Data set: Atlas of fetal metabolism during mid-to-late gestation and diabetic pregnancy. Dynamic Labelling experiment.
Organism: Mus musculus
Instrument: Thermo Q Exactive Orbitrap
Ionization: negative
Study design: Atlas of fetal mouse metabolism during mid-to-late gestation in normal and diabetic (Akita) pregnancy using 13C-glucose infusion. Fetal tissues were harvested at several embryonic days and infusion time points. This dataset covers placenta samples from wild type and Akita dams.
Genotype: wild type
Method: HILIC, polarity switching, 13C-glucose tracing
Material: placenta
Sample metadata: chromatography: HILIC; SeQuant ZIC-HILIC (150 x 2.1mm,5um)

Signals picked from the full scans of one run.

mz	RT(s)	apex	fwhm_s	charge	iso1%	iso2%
192.9897	490	7.2e4	23	-	-	-
280.0349	490	7.1e4	16	-	-	-
428.0555	490	5.0e4	22	-	-	-
348.0382	490	4.6e4	26	-	-	-
148.0423	490	4.5e4	16	-	-	-
243.0476	490	3.9e4	25	-	-	-
226.0475	490	3.4e4	25	-	-	-
162.0394	490	3.2e4	19	-	-	-
98.9724	490	2.8e4	25	-	-	-
168.0417	493	1.8e5	31	-	-	-
150.9931	493	1.5e5	16	-	-	-
480.1818	493	8.3e4	22	-	-	-
306.0488	493	5.5e4	22	-	-	-
146.0266	493	4.7e4	29	-	-	-
657.2100	493	4.5e4	19	-	-	-
681.2272	493	4.1e4	16	-	-	-
532.1322	493	3.1e4	13	-	-	-
631.1977	493	2.9e4	16	-	-	-
269.0881	493	2.8e4	19	-	-	-
181.0130	493	2.6e4	16	-	-	-
125.0230	493	2.6e4	34	-	-	-
96.9650	493	2.4e4	29	-	-	-
246.1450	493	2.1e4	16	-	-	-
337.0772	496	2.0e5	16	-	-	-
354.0712	496	1.5e5	13	-	-	-
304.0429	496	1.4e5	13	-	-	-
296.0371	496	1.1e5	23	-	-	-
513.1206	496	6.5e4	13	-	-	-
309.0306	496	6.2e4	19	-	-	-
343.1163	496	5.8e4	22	-	-	-
169.9848	496	5.2e4	16	-	-	-
194.0034	496	4.6e4	13	-	-	-
84.0441	496	4.4e4	26	-	-	-
268.0853	496	4.3e4	19	-	-	-
236.0028	496	3.7e4	22	-	-	-
284.0378	496	3.2e4	25	-	-	-
346.0381	496	3.2e4	22	-	-	-
196.0215	496	3.0e4	19	-	-	-
192.0125	496	2.0e4	19	-	-	-
557.0783	496	1.8e4	16	-	-	-
290.0987	496	1.6e4	13	-	-	-
122.0233	499	7.7e4	26	-	-	-
426.1604	499	6.2e4	23	-	-	-
166.0132	499	5.7e4	20	-	-	-
256.0930	499	4.4e4	20	-	-	-
659.1121	499	4.2e4	13	-	-	-
243.0976	499	4.0e4	16	-	-	-
348.1400	499	2.3e4	19	-	-	-
378.0249	499	2.0e4	19	-	-	-
274.9794	499	1.7e4	13	-	-	-
203.0662	503	1.5e5	29	-	-	-
172.9566	503	1.1e5	35	-	-	-
509.0800	503	8.6e4	16	-	-	-
295.0189	503	7.2e4	10	-	-	-
301.0516	503	7.0e4	29	-	-	-
198.0525	503	6.5e4	20	-	-	-
416.0254	503	6.4e4	20	-	-	-
670.1637	503	6.3e4	13	-	-	-
296.0854	503	5.3e4	16	-	-	-
161.0077	503	5.1e4	23	-	-	-
336.0149	503	1.8e4	16	-	-	-
401.0045	506	1.4e5	22	-	-	-
337.0545	506	1.4e5	23	-	-	-
515.0536	506	1.2e5	10	-	-	-
345.0094	506	1.2e5	19	-	-	-
381.0426	506	9.1e4	20	-	-	-
445.0505	506	8.6e4	16	-	-	-
304.0331	506	8.2e4	19	-	-	-
647.0628	506	8.2e4	16	-	-	-
326.9600	506	7.4e4	16	-	-	-
597.0720	506	7.1e4	13	-	-	-
198.9530	506	6.8e4	35	-	-	-
207.0498	506	5.2e4	26	-	-	-
258.9202	506	5.2e4	26	-	-	-
533.0645	506	5.0e4	16	-	-	-
469.9844	506	3.1e4	13	-	-	-
211.9987	506	2.7e4	20	-	-	-
197.9567	506	1.8e4	16	-	-	-
448.0026	509	1.9e5	19	-	-	-
73.0281	509	1.9e5	26	-	-	-
493.0250	509	1.7e5	16	-	-	-
361.0167	509	1.7e5	16	-	-	-
127.0386	509	1.7e5	16	-	-	-
328.9799	509	1.5e5	22	-	-	-
212.9615	509	1.4e5	23	-	-	-
248.9828	509	1.4e5	23	-	-	-
251.0028	509	1.4e5	22	-	-	-
103.0386	509	1.2e5	26	-	-	-
313.0433	509	1.0e5	22	-	-	-
130.0212	509	9.0e4	63	-	-	-
382.0412	509	8.4e4	13	-	-	-
379.0271	509	7.2e4	13	-	-	-
270.9309	509	6.7e4	10	-	-	-
534.0626	509	6.7e4	16	-	-	-
192.9867	509	6.2e4	16	-	-	-
401.0242	509	6.0e4	13	-	-	-
327.0284	509	5.6e4	20	-	-	-
272.8826	509	3.5e4	19	-	-	-
914.1262	509	2.8e4	13	-	-	-
391.9792	509	2.4e4	13	-	-	-
504.0762	509	1.9e4	13	-	-	-
94.9761	509	1.7e4	23	-	-	-
421.0630	512	1.9e5	19	-	-	-
839.0898	512	1.8e5	13	-	-	-
192.0167	512	1.7e5	23	-	-	-
494.0455	512	1.4e5	23	-	-	-
120.9794	512	1.2e5	19	-	-	-
637.0567	512	1.2e5	16	-	-	-
302.9954	512	1.0e5	16	-	-	-
659.0379	512	8.0e4	16	-	-	-
288.0051	512	7.3e4	19	-	-	-
663.0471	512	4.7e4	16	-	-	-
228.9564	512	3.6e4	23	-	-	-
253.9972	512	3.1e4	13	-	-	-
421.1151	512	3.0e4	16	-	-	-
347.0579	512	2.1e4	19	-	-	-
503.0558	512	2.1e4	19	-	-	-
684.0494	516	1.6e5	16	-	-	-
111.0186	516	1.4e5	23	-	-	-
710.0463	516	1.2e5	16	-	-	-
650.0368	516	8.4e4	13	-	-	-
635.1203	516	8.0e4	9	-	-	-
746.2818	516	7.8e4	22	-	-	-
427.0407	516	7.5e4	19	-	-	-
151.5192	516	7.2e4	23	-	-	-
253.0127	516	6.5e4	23	-	-	-
278.0331	516	6.3e4	26	-	-	-
644.0278	516	5.8e4	16	-	-	-
279.0349	516	4.9e4	23	-	-	-
242.0425	516	4.4e4	19	-	-	-
388.9644	516	3.6e4	13	-	-	-
632.0693	516	3.1e4	16	-	-	-
588.0734	516	2.9e4	13	-	-	-
478.9812	516	2.6e4	16	-	-	-
290.9669	516	2.5e4	19	-	-	-
230.0213	516	2.5e4	19	-	-	-
154.9584	516	2.4e4	48	-	-	-
213.1849	516	1.9e4	57	-	-	-
503.9979	519	1.6e5	22	-	-	-
194.9046	519	1.4e5	36	-	-	-
404.0588	519	8.9e4	26	-	-	-
553.0463	519	8.4e4	16	-	-	-
290.0874	519	7.6e4	23	-	-	-
324.9444	519	5.7e4	23	-	-	-
405.1003	519	3.3e4	26	-	-	-
382.9945	519	3.0e4	19	-	-	-
113.0535	519	2.7e4	61	-	-	-
239.0156	519	2.6e4	16	-	-	-
449.0325	519	2.6e4	13	-	-	-
158.1254	519	2.2e4	29	-	-	-
74.9894	519	2.2e4	71	-	-	-
116.9581	519	1.9e4	26	-	-	-
241.2163	519	1.8e4	63	-	-	-
106.5057	519	1.7e4	13	-	-	-
351.0464	522	2.1e5	13	-	-	-
194.9957	522	1.5e5	29	-	-	-
399.0085	522	1.4e5	13	-	-	-
284.0074	522	1.4e5	26	-	-	-
769.0736	522	1.4e5	13	-	-	-
373.0283	522	1.4e5	13	-	-	-
229.0818	522	1.2e5	23	-	-	-
589.0217	522	1.2e5	13	-	-	-
246.9671	522	1.1e5	23	-	-	-
226.0380	522	1.1e5	22	-	-	-
514.0471	522	9.6e4	16	-	-	-
212.0223	522	9.3e4	22	-	-	-
714.1958	522	8.6e4	16	-	-	-
211.0308	522	6.6e4	19	-	-	-
421.0379	522	4.2e4	29	-	-	-
189.0030	522	2.8e4	48	-	-	-
441.0672	522	2.1e4	19	-	-	-
286.0325	525	1.7e5	23	-	-	-
563.0666	525	1.6e5	29	-	-	-
241.9591	525	1.3e5	19	-	-	-
399.0449	525	1.1e5	23	-	-	-
140.0152	525	8.8e4	23	-	-	-
161.9923	525	8.3e4	29	-	-	-
726.0679	525	7.8e4	13	-	-	-
323.0770	525	5.9e4	19	-	-	-
392.0118	525	5.4e4	16	-	-	-
160.0238	525	5.1e4	26	-	-	-
485.9867	525	4.4e4	13	-	-	-
234.0609	525	3.6e4	57	-	-	-
351.0145	525	3.4e4	19	-	-	-
180.0029	525	3.2e4	29	-	-	-
264.0354	525	3.2e4	29	-	-	-
110.0233	525	2.6e4	80	-	-	-
278.0510	525	2.5e4	26	-	-	-
342.0560	528	1.6e5	16	-	-	-
425.1288	528	1.6e5	26	1	15	-
118.0495	528	1.5e5	26	-	-	-
171.0397	528	1.4e5	32	-	-	-
201.0506	528	1.4e5	16	-	-	-
125.0229	528	1.4e5	19	-	-	-
103.0023	528	1.3e5	23	-	-	-
360.0095	528	1.2e5	10	-	-	-
113.0230	528	1.2e5	26	-	-	-
231.0265	528	1.2e5	23	-	-	-
488.0572	528	1.2e5	13	-	-	-
417.0597	528	1.1e5	13	-	-	-
